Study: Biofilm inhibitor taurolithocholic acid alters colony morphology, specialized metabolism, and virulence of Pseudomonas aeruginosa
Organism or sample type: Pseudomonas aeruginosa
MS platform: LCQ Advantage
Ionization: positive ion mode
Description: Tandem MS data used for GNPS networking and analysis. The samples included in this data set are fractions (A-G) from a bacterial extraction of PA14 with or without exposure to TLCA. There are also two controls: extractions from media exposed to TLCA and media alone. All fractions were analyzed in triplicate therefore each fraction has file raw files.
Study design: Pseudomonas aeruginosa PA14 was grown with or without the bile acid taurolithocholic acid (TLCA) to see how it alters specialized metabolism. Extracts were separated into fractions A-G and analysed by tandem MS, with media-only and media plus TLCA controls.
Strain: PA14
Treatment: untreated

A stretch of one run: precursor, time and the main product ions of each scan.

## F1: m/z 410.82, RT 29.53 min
#ProductMz	abundance
410.95	7
400.85	7
395.49	7
388.00	7
379.07	7
370.74	14
369.61	77
363.04	14
362.30	100
361.38	33
359.39	7
358.37	7
354.57	14
353.84	32
321.69	7
306.87	31
306.16	76
298.07	7

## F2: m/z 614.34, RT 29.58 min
#ProductMz	abundance
611.37	40
610.53	66
586.26	80
583.05	40
575.99	61
570.05	27
518.58	34
499.15	100
496.28	67
432.45	69
418.13	89
390.63	38
362.07	59
350.79	77
305.60	72
278.55	37
193.59	37
180.17	56

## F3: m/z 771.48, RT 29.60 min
#ProductMz	abundance
771.45	65
734.71	4
715.56	6
714.63	16
694.49	4
659.29	3
644.50	8
592.42	17
586.90	7
584.55	4
583.94	32
576.51	26
575.71	100
574.90	10
506.67	4
384.87	7
252.98	5

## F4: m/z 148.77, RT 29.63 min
#ProductMz	abundance
148.79	100
134.59	15
130.78	6
129.70	5
116.58	33
103.41	3
84.62	3

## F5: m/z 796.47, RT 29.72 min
#ProductMz	abundance
796.09	100
766.23	19
764.02	24
734.19	7
733.36	71
692.28	19
625.23	11
596.50	21
576.29	24
493.83	19

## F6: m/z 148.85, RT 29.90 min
#ProductMz	abundance
148.78	100
135.73	2
134.60	15
130.42	3
120.74	3
116.58	20
115.94	16
104.73	3
101.45	2

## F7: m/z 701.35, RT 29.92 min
#ProductMz	abundance
701.41	25
688.02	47
657.20	26
653.55	11
645.22	14
636.70	18
594.57	23
589.00	86
563.22	21
506.90	23
505.65	100
504.93	21
476.61	29
378.47	16
337.57	36
297.79	10
228.55	14
221.87	14
